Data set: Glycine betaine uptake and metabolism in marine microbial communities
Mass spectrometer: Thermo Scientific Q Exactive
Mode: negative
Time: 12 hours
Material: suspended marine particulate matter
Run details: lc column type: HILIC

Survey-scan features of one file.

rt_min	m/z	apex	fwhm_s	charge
16.07	60.967	8.5e5	10	-
16.07	141.000	7.8e4	7	-
16.12	137.939	1.2e5	10	-
16.13	133.040	2.6e5	14	-
16.13	63.999	1.4e5	16	-
16.13	203.093	1.1e5	9	-
16.15	163.062	9.2e5	5	-
16.15	121.051	8.9e5	19	-
16.15	136.050	8.5e5	6	-
16.15	171.067	7.1e5	14	-
16.15	157.051	6.5e5	5	-
16.15	186.078	5.1e5	19	-
16.15	162.066	4.5e5	4	-
16.15	189.077	4.2e5	21	-
16.15	198.078	3.5e5	21	-
16.15	216.089	3.1e5	8	-
16.15	187.062	3.0e5	6	-
16.15	190.073	2.7e5	15	-
16.15	184.062	2.7e5	5	-
16.15	201.078	2.5e5	18	-
16.15	173.046	2.4e5	5	-
16.15	183.067	2.0e5	8	-
16.15	100.039	1.8e5	93	-
16.15	225.089	1.8e5	10	-
16.15	156.056	1.7e5	4	-
16.15	174.066	1.7e5	19	-
16.15	213.088	1.7e5	7	-
16.15	239.105	1.6e5	20	-
16.15	169.051	1.6e5	8	-
16.15	138.030	1.5e5	9	-
16.15	196.062	1.4e5	11	-
16.15	253.902	9.7e4	8	-
16.16	100.003	1.3e5	15	-
16.18	61.027	3.1e5	13	-
16.18	61.003	2.9e5	7	-
16.19	61.009	1.8e5	22	-
16.19	256.911	1.8e5	46	-
16.19	214.933	9.9e4	5	-
16.23	114.018	2.8e5	9	-
16.23	110.043	1.8e5	18	-
16.24	222.914	1.6e5	5	-
16.24	272.924	1.6e5	17	-
16.27	206.952	1.9e5	26	-
16.29	67.029	1.5e5	7	-
16.29	210.078	1.0e5	6	-
16.30	123.901	1.9e5	13	-
16.30	280.905	1.4e5	57	-
16.32	60.869	6.3e5	7	-
16.32	190.974	1.4e5	64	-
16.34	227.835	1.9e5	10	-
16.34	157.011	1.1e5	10	-
16.37	135.944	1.9e5	82	-
16.37	69.008	1.3e5	11	-
16.37	141.000	1.3e5	12	-
16.38	61.016	6.5e5	12	-
16.38	214.933	8.7e4	8	-
16.40	304.920	1.2e5	7	-
16.45	60.869	6.0e5	14	-
16.45	89.013	2.5e5	8	-
16.45	116.024	2.3e5	12	-
16.46	131.035	1.0e6	8	-
16.46	120.056	9.4e5	8	-
16.46	130.040	8.3e5	8	-
16.46	157.051	7.7e5	9	-
16.46	121.051	7.0e5	9	-
16.46	118.040	6.8e5	8	-
16.46	171.067	6.7e5	9	-
16.46	133.051	5.5e5	8	-
16.46	90.008	5.0e5	12	-
16.46	186.078	4.9e5	9	-
16.46	93.008	3.4e5	8	-
16.46	173.046	2.8e5	17	-
16.46	164.046	2.6e5	8	-
16.46	183.067	2.4e5	5	-
16.46	210.078	2.2e5	8	-
16.46	225.089	2.0e5	15	-
16.46	184.062	1.8e5	8	-
16.46	185.082	1.7e5	13	-
16.46	142.040	1.7e5	6	-
16.46	156.056	1.5e5	8	-
16.46	239.105	1.3e5	6	-
16.46	169.051	1.3e5	5	-
16.46	119.060	8.0e4	8	-
16.48	96.055	2.0e5	16	-
16.48	100.003	9.4e4	14	-
16.49	123.055	6.1e5	8	-
16.49	162.066	4.7e5	8	-
16.49	166.061	2.2e5	10	-
16.49	188.057	1.6e5	8	-
16.51	134.035	9.6e5	8	-
16.51	82.029	9.1e5	6	-
16.51	110.035	7.1e5	7	-
16.51	95.024	6.9e5	6	-
16.51	107.024	6.9e5	7	-
16.51	108.019	6.8e5	7	-
16.51	175.062	6.7e5	8	-
16.51	159.067	6.5e5	8	-
16.51	124.050	6.4e5	6	-
16.51	147.067	5.7e5	7	-
16.51	111.055	5.3e5	5	-
16.51	149.046	5.3e5	7	-
16.51	99.019	5.0e5	5	-
16.51	177.077	4.4e5	7	-
16.51	138.066	4.4e5	5	-
16.51	189.077	4.2e5	8	-
16.51	172.062	4.0e5	11	-
16.51	202.073	3.4e5	12	-
16.51	216.089	2.9e5	13	-
16.51	96.008	2.6e5	6	-
16.51	146.035	2.5e5	8	-
16.51	84.019	2.2e5	9	-
16.51	228.089	2.2e5	7	-
16.51	139.050	2.0e5	5	-
16.51	134.071	2.0e5	5	-
16.51	178.061	2.0e5	6	-
16.51	150.030	1.9e5	8	-
16.51	213.088	1.7e5	13	-
16.51	158.046	1.7e5	8	-
16.51	133.059	1.7e5	11	-
16.51	147.030	1.3e5	8	-
16.51	115.039	1.2e5	67	-
16.54	88.003	1.6e5	13	-
16.54	63.999	1.3e5	11	-
16.54	134.981	1.1e5	18	-
16.56	272.924	1.3e5	19	-
16.57	60.979	2.8e5	28	-
16.62	117.019	1.3e5	16	-
16.62	105.935	1.0e5	8	-
16.63	61.016	9.3e5	6	-
16.63	61.017	6.5e5	10	-
16.63	101.023	1.1e5	8	-
16.65	60.869	6.6e5	19	-
16.65	205.073	1.4e5	8	-
16.65	128.034	1.1e5	12	-
16.65	165.077	1.0e5	4	-
16.65	94.003	1.0e5	6	-
16.66	60.974	1.3e5	10	-
16.68	225.004	1.4e5	14	-
16.68	110.043	1.1e5	8	-
16.68	140.045	1.0e5	8	-
16.71	65.997	2.8e5	21	-
16.71	339.904	1.7e5	47	-
16.71	104.024	1.2e5	8	-
16.71	98.035	9.8e4	8	-
16.73	96.959	5.1e5	69	-
16.73	73.028	1.8e5	25	-
16.73	72.008	1.7e5	32	-
16.74	92.024	9.9e5	10	-
16.74	105.045	9.7e5	4	-
16.74	148.051	9.4e5	11	-
16.74	163.062	9.4e5	11	-
16.74	122.035	9.0e5	11	-
16.74	118.040	8.9e5	4	-
16.74	159.067	7.8e5	4	-
16.74	133.051	7.1e5	4	-
16.74	60.967	7.1e5	9	-
16.74	177.077	4.7e5	4	-
16.74	164.082	1.7e5	12	-
16.74	113.034	1.5e5	18	-
16.74	119.060	1.2e5	10	-
16.76	304.921	1.2e5	10	-
16.76	141.000	1.0e5	5	-
16.79	60.982	8.7e5	10	-
16.79	214.080	2.1e5	9	-
16.79	222.914	1.3e5	57	-
16.79	171.138	1.0e5	10	-
16.81	69.008	2.5e5	21	-
16.82	166.053	1.9e5	7	-
16.82	63.999	1.5e5	33	-
16.82	137.939	9.4e4	8	-
16.85	159.067	1.0e6	5	-
16.85	134.035	1.0e6	8	-
16.85	90.008	9.7e5	4	-
16.85	175.062	9.2e5	4	-
16.85	133.051	9.1e5	6	-
16.85	150.066	7.9e5	7	-
16.85	186.078	7.7e5	4	-
16.85	60.869	7.0e5	13	-
16.85	162.066	6.6e5	6	-
16.85	147.067	6.3e5	7	-
16.85	123.055	6.1e5	8	-
16.85	189.077	6.1e5	5	-
16.85	124.050	6.0e5	6	-
16.85	172.062	5.7e5	6	-
16.85	93.008	5.4e5	4	-
16.85	121.040	5.4e5	8	-
16.85	149.046	5.2e5	8	-
16.85	202.073	5.0e5	5	-
16.85	173.046	4.7e5	6	-
16.85	161.046	4.7e5	6	-
16.85	216.089	4.6e5	6	-
16.85	160.051	4.6e5	5	-
16.85	187.062	4.5e5	5	-
16.85	144.056	4.5e5	5	-
16.85	110.035	4.5e5	19	-
16.85	146.071	4.3e5	5	-
16.85	133.040	4.1e5	12	-
16.85	210.078	3.9e5	5	-
16.85	201.078	3.9e5	6	-
16.85	184.062	3.6e5	6	-
